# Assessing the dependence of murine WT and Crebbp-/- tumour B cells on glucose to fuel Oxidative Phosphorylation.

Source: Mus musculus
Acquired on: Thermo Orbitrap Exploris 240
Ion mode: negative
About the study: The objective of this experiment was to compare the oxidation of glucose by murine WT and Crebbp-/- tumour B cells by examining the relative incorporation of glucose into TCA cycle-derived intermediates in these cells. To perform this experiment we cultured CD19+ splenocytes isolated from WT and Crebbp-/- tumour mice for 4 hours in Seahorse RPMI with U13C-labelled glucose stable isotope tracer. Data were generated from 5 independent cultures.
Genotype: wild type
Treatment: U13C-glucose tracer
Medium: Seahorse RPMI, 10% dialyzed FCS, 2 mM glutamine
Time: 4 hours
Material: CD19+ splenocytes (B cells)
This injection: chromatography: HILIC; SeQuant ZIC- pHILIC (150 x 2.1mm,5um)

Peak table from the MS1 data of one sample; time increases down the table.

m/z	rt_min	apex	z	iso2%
257.103	1.58	6.8e4	-	-
313.129	1.58	6.7e4	-	-
201.113	1.58	6.6e4	-	-
211.061	1.58	6.5e4	-	-
190.016	1.58	6.4e4	-	-
212.093	1.58	6.3e4	-	-
111.045	1.58	6.1e4	-	-
168.067	1.58	5.5e4	-	-
211.098	1.58	5.1e4	-	-
205.064	1.59	4.3e5	-	-
389.154	1.59	3.6e5	-	-
87.045	1.59	3.1e5	-	-
311.114	1.59	3.0e5	1	-
513.359	1.59	2.7e5	1	-
91.040	1.59	2.4e5	-	-
227.092	1.59	2.3e5	-	-
201.077	1.59	2.3e5	-	-
282.098	1.59	1.7e5	-	-
181.062	1.59	1.5e5	-	-
156.067	1.59	1.5e5	-	-
79.957	1.59	1.2e5	-	-
240.124	1.59	1.2e5	-	-
188.093	1.59	1.1e5	-	-
173.082	1.59	1.0e5	-	-
271.119	1.59	1.0e5	-	-
99.045	1.59	1.0e5	-	-
229.108	1.59	8.8e4	-	-
277.108	1.59	8.3e4	-	-
138.086	1.59	7.3e4	-	-
519.202	1.59	5.6e4	-	-
184.062	1.61	4.2e5	-	-
244.119	1.61	3.3e5	-	-
243.087	1.61	2.4e5	-	-
372.126	1.61	2.4e5	-	-
229.072	1.61	1.6e5	-	-
185.046	1.61	1.5e5	-	-
353.188	1.61	1.1e5	-	-
147.030	1.61	1.1e5	-	-
242.103	1.61	1.1e5	-	-
245.057	1.61	9.8e4	-	-
179.035	1.61	7.4e4	-	-
267.065	1.61	6.8e4	-	-
207.114	1.61	5.8e4	-	-
217.072	1.61	5.6e4	-	-
298.047	1.61	4.9e4	-	-
300.026	1.61	4.7e4	-	-
223.075	1.61	4.6e4	-	-
271.082	1.61	4.0e4	-	-
140.072	1.62	3.4e5	-	-
187.061	1.62	2.5e5	-	-
173.046	1.62	2.1e5	-	-
189.077	1.62	9.9e4	-	-
116.035	1.62	5.9e4	-	-
192.103	1.62	5.8e4	-	-
189.040	1.62	4.3e4	-	-
215.092	1.64	1.9e5	-	-
207.066	1.64	1.5e5	-	-
380.186	1.64	9.0e4	-	-
174.077	1.64	7.8e4	-	-
203.056	1.64	7.4e4	-	-
358.142	1.64	6.6e4	-	-
184.109	1.64	5.6e4	-	-
164.035	1.65	9.0e4	-	-
94.993	1.65	5.6e4	-	-
166.066	1.65	4.4e4	-	-
130.051	1.65	4.1e4	-	-
118.041	1.65	4.0e4	-	-
168.050	1.67	4.3e5	1	-
215.056	1.67	2.4e5	-	-
90.971	1.67	1.4e5	-	-
375.170	1.67	9.9e4	-	-
98.967	1.67	9.3e4	-	-
172.062	1.67	5.7e4	-	-
83.025	1.67	5.1e4	-	-
201.041	1.67	4.7e4	-	-
224.028	1.67	4.7e4	-	-
301.023	1.67	3.5e4	-	-
119.035	1.68	8.2e4	-	-
100.004	1.68	4.6e4	-	-
225.044	1.68	3.7e4	-	-
257.067	1.68	3.2e4	-	-
260.058	1.68	3.0e4	-	-
161.046	1.70	2.0e5	-	-
106.041	1.70	1.3e5	-	-
308.057	1.70	1.0e5	-	-
166.050	1.70	6.8e4	-	-
565.292	1.70	4.9e4	-	-
356.101	1.70	4.8e4	-	-
350.095	1.70	3.8e4	-	-
848.600	1.70	3.7e4	-	-
130.023	1.70	3.1e4	-	-
147.045	1.70	3.0e4	-	-
828.576	1.70	2.9e4	-	-
206.047	1.71	6.1e5	-	-
79.957	1.71	1.1e5	-	-
191.035	1.71	7.0e4	-	-
240.022	1.71	6.6e4	-	-
305.994	1.71	6.0e4	-	-
439.116	1.71	3.8e4	-	-
102.056	1.73	2.4e5	-	-
100.986	1.73	1.2e5	-	-
266.038	1.73	5.8e4	-	-
156.943	1.73	3.8e4	-	-
421.168	1.75	1.9e5	-	-
632.256	1.75	1.6e5	1	-
118.051	1.75	1.3e5	-	-
133.051	1.75	1.2e5	-	-
505.151	1.75	5.5e4	-	-
103.040	1.75	4.0e4	-	-
268.060	1.75	3.3e4	-	-
355.098	1.76	3.2e5	-	-
272.019	1.76	1.3e5	-	-
93.001	1.76	9.4e4	-	-
580.258	1.76	6.8e4	-	-
395.090	1.76	6.3e4	-	-
172.993	1.76	4.8e4	-	-
130.087	1.76	4.7e4	-	-
541.127	1.76	3.2e4	-	-
371.072	1.76	3.1e4	-	-
73.030	1.78	5.6e5	-	-
250.037	1.78	2.1e5	-	-
122.968	1.78	6.9e4	-	-
166.059	1.78	6.1e4	-	-
222.915	1.78	3.3e4	-	-
181.072	1.78	2.9e4	-	-
290.029	1.79	1.3e5	-	-
399.124	1.79	7.0e4	-	-
379.138	1.79	6.9e4	-	-
268.071	1.79	6.4e4	-	-
122.025	1.79	4.5e4	-	-
225.025	1.79	3.5e4	-	-
377.983	1.79	3.1e4	-	-
312.011	1.81	1.5e5	-	-
357.094	1.81	3.5e4	-	-
483.106	1.81	3.4e4	-	-
461.062	1.81	3.4e4	-	-
422.172	1.81	3.2e4	-	-
527.133	1.82	6.5e4	-	-
126.056	1.82	4.8e4	-	-
654.238	1.82	4.5e4	-	-
165.058	1.84	9.2e4	-	-
264.037	1.84	3.1e4	-	-
207.050	1.85	4.4e4	-	-
141.056	1.85	3.5e4	-	-
643.088	1.85	3.2e4	-	-
104.987	1.87	3.1e4	-	-
93.035	1.88	3.6e5	-	-
107.050	1.88	3.4e4	-	-
167.020	1.88	3.2e4	-	-
804.576	1.88	3.0e4	-	-
102.020	1.90	4.0e4	-	-
328.983	1.90	3.9e4	-	-
556.326	1.91	4.8e5	1	-
584.357	1.91	3.0e5	1	-
87.020	1.91	5.1e4	-	-
751.548	1.91	3.5e4	-	-
90.042	1.93	4.1e4	-	-
208.043	1.93	3.7e4	-	-
162.960	1.95	5.0e4	-	-
836.543	1.95	3.9e4	-	-
71.014	1.96	1.6e5	-	-
165.058	1.96	1.1e5	-	-
168.082	1.96	4.7e4	-	-
738.220	1.96	3.9e4	-	-
228.932	1.96	3.6e4	-	-
87.027	1.96	3.5e4	-	-
253.086	1.96	3.0e4	-	-
357.047	1.98	1.8e5	1	-
149.001	1.98	4.6e4	-	-
80.917	1.98	3.8e4	-	-
485.069	1.98	3.6e4	-	-
90.046	1.98	3.1e4	-	-
92.022	1.99	8.4e4	-	-
835.532	1.99	5.6e4	-	-
286.010	1.99	4.4e4	-	-
239.023	1.99	3.7e4	-	-
270.216	1.99	3.3e4	-	-
149.010	1.99	3.2e4	-	-
165.021	2.01	1.2e5	-	-
75.017	2.01	1.0e5	-	-
79.957	2.01	7.9e4	-	-
810.529	2.01	6.8e4	-	-
153.072	2.01	4.1e4	-	-
186.974	2.01	3.5e4	-	-
184.968	2.01	3.5e4	-	-
316.045	2.01	3.4e4	-	-
172.958	2.04	2.2e5	-	-
75.000	2.04	1.2e5	-	-
75.018	2.04	1.1e5	-	-
91.030	2.04	4.1e4	-	-
115.004	2.05	3.8e5	-	-
220.062	2.05	1.4e5	-	-
226.931	2.05	1.1e5	-	-
812.544	2.05	3.8e4	-	-
140.025	2.07	3.0e5	-	-
377.983	2.07	3.9e4	-	-
443.150	2.07	3.3e4	-	-
208.043	2.07	3.3e4	-	-
184.086	2.08	4.4e5	-	-
106.041	2.08	8.6e4	-	-
154.947	2.08	6.1e4	-	-
179.056	2.08	5.0e4	-	-
266.011	2.08	4.8e4	-	-
102.046	2.08	3.4e4	-	-
162.960	2.10	4.2e4	-	-
232.925	2.10	3.8e4	-	-
194.906	2.12	1.1e5	-	-
116.035	2.12	3.9e4	-	-
77.013	2.13	5.6e5	-	-
603.119	2.13	4.6e4	-	-
188.939	2.13	4.3e4	-	-
233.155	2.13	3.4e4	-	-
165.058	2.15	1.3e5	-	-
153.992	2.15	3.2e4	-	-
204.913	2.15	3.0e4	-	-
94.066	2.16	2.9e5	-	-
75.012	2.16	1.0e5	-	-
77.015	2.16	5.4e4	-	-
73.030	2.18	4.4e5	-	-
140.025	2.18	3.3e5	-	-
79.957	2.18	7.7e4	-	-
166.994	2.18	6.3e4	-	-
491.991	2.18	6.0e4	-	-
320.896	2.18	4.0e4	-	-
103.999	2.21	3.2e5	-	-
71.014	2.21	1.5e5	-	-
94.066	2.22	3.0e5	-	-
246.057	2.22	3.7e4	-	-
298.914	2.24	6.9e4	-	-
93.019	2.24	3.2e4	-	-
443.150	2.24	3.0e4	-	-
89.043	2.25	6.0e5	-	-
91.022	2.25	6.0e5	-	-
77.015	2.25	5.1e4	-	-
100.946	2.25	4.5e4	-	-
288.058	2.25	3.7e4	-	-
176.010	2.27	5.4e5	-	-
98.949	2.27	1.4e5	-	-
125.036	2.27	3.5e4	-	-
414.014	2.27	3.1e4	-	-
108.996	2.29	2.6e5	-	-
470.009	2.29	8.6e4	-	-
235.170	2.29	4.2e4	-	-
78.919	2.29	3.9e4	-	-
121.041	2.30	3.3e4	-	-
168.057	2.32	3.9e5	-	-
786.529	2.32	8.3e4	-	-
220.936	2.33	7.3e4	-	-
197.118	2.33	3.1e4	-	-
182.964	2.35	4.5e5	-	-
185.155	2.35	2.2e5	1	-
198.954	2.35	1.9e5	-	-
165.058	2.35	1.5e5	-	-
392.031	2.35	6.1e4	-	-
82.043	2.35	5.3e4	-	-
108.009	2.35	5.1e4	-	-
811.532	2.35	3.9e4	-	-
170.082	2.35	3.5e4	-	-
267.233	2.36	5.0e4	-	-
336.898	2.36	4.3e4	-	-
95.070	2.36	3.9e4	-	-
233.155	2.36	3.8e4	-	-
167.038	2.36	3.5e4	-	-
212.970	2.36	3.1e4	-	-
153.072	2.36	3.0e4	-	-
213.186	2.38	2.2e5	-	-
141.092	2.38	2.2e5	-	-
197.155	2.38	1.5e5	-	-
228.205	2.38	5.9e4	-	-
298.247	2.38	3.5e4	-	-
251.140	2.38	3.5e4	-	-
241.217	2.39	5.3e5	-	-
199.170	2.39	2.6e5	-	-
225.186	2.39	1.1e5	-	-
270.252	2.39	9.5e4	-	-
297.280	2.39	7.9e4	-	-
313.078	2.39	4.7e4	-	-
283.228	2.39	4.5e4	-	-
125.061	2.39	3.1e4	-	-
212.093	2.39	3.0e4	-	-
91.022	2.41	5.8e5	-	-
177.092	2.41	8.8e4	-	-
222.041	2.41	5.7e4	-	-
136.090	2.41	5.6e4	-	-
191.119	2.41	5.0e4	-	-
325.311	2.41	3.7e4	-	-
160.015	2.41	3.0e4	-	-
185.155	2.42	2.9e5	-	-
171.139	2.42	2.4e5	1	-
189.140	2.42	2.0e5	1	-
143.108	2.42	2.0e5	-	-
213.150	2.42	1.5e5	-	-
175.002	2.42	1.3e5	-	-
183.139	2.42	9.8e4	-	-
189.132	2.42	8.7e4	-	-
159.007	2.42	7.9e4	-	-
301.217	2.42	7.4e4	-	-
255.197	2.42	7.0e4	-	-
82.043	2.42	6.3e4	-	-
444.199	2.42	5.6e4	-	-
145.004	2.42	5.0e4	-	-
84.991	2.42	4.4e4	-	-
295.228	2.42	3.6e4	-	-
255.224	2.42	3.3e4	-	-
137.967	2.42	3.0e4	-	-
94.066	2.44	5.1e5	-	-
269.249	2.44	4.8e5	-	-
129.092	2.44	3.1e5	1	-
165.041	2.44	2.7e5	-	-
199.134	2.44	1.5e5	-	-
299.202	2.44	1.1e5	-	-
242.221	2.44	9.2e4	-	-
108.082	2.44	9.1e4	-	-
241.181	2.44	7.1e4	-	-
211.170	2.44	7.0e4	-	-
105.046	2.44	6.6e4	-	-
309.280	2.44	4.5e4	-	-
76.988	2.44	3.6e4	-	-
367.285	2.44	3.2e4	-	-
254.221	2.44	3.2e4	-	-
135.971	2.46	6.0e5	-	-
91.022	2.46	5.9e5	-	-
73.030	2.46	5.2e5	-	-
196.025	2.46	2.2e5	-	-
185.118	2.46	2.1e5	1	-
169.123	2.46	1.3e5	-	-
137.024	2.46	9.9e4	-	-
279.233	2.46	4.9e4	-	-
255.160	2.46	4.3e4	-	-
214.189	2.46	3.9e4	-	-
215.165	2.46	3.8e4	-	-
313.238	2.46	3.7e4	-	-
93.019	2.46	3.6e4	-	-
195.997	2.46	3.5e4	-	-
187.101	2.46	3.2e4	-	-
133.077	2.47	1.4e5	-	-
276.932	2.47	1.3e5	-	-
410.042	2.47	9.7e4	-	-
227.165	2.47	8.6e4	-	-
203.155	2.47	8.2e4	-	-
147.093	2.47	5.1e4	-	-
130.023	2.47	4.8e4	-	-
149.072	2.47	4.0e4	-	-
247.022	2.47	3.8e4	-	-
242.961	2.47	3.7e4	-	-
257.925	2.47	3.1e4	-	-
314.140	2.49	6.6e4	-	-
282.995	2.49	4.5e4	-	-
199.007	2.49	4.1e4	-	-
222.021	2.49	3.9e4	-	-
180.078	2.49	3.8e4	-	-
552.273	2.49	3.8e4	-	-
343.138	2.49	3.8e4	-	-
225.044	2.49	3.7e4	-	-
762.508	2.49	3.6e4	-	-
116.035	2.49	3.0e4	-	-
293.176	2.50	1.7e5	-	-
258.921	2.50	1.1e5	-	-
213.113	2.50	1.0e5	-	-
235.121	2.50	9.4e4	-	-
332.065	2.50	8.0e4	-	-
317.139	2.50	7.6e4	-	-
246.057	2.50	6.2e4	-	-
748.528	2.50	4.1e4	-	-
257.176	2.50	3.8e4	-	-
226.036	2.50	3.7e4	-	-
269.176	2.50	3.5e4	-	-
275.935	2.50	3.2e4	-	-
112.986	2.52	2.4e5	-	-
269.103	2.52	2.0e5	-	-
163.015	2.52	1.1e5	-	-
197.958	2.52	8.6e4	-	-
210.114	2.52	8.2e4	-	-
461.160	2.52	8.1e4	-	-
221.155	2.52	7.5e4	-	-
240.927	2.52	6.6e4	-	-
164.984	2.52	3.8e4	-	-
751.547	2.52	3.0e4	-	-
198.954	2.53	2.5e5	-	-
71.014	2.53	1.9e5	-	-
871.655	2.53	1.7e5	1	-
328.155	2.53	1.6e5	1	-
80.012	2.53	8.0e4	-	-
144.992	2.53	6.7e4	-	-
138.988	2.53	6.3e4	-	-
272.093	2.53	3.3e4	-	-
522.257	2.53	3.1e4	-	-
381.203	2.55	6.4e5	1	-
325.184	2.55	6.3e5	1	-
115.004	2.55	5.9e5	-	-
179.989	2.55	2.6e5	-	-
297.153	2.55	2.3e5	1	-
342.135	2.55	1.4e5	-	-
162.031	2.55	9.7e4	-	-
188.952	2.55	6.0e4	-	-
365.088	2.55	4.7e4	-	-
301.023	2.55	4.0e4	-	-
255.088	2.55	3.9e4	-	-
528.273	2.55	3.9e4	-	-
201.150	2.55	3.8e4	-	-
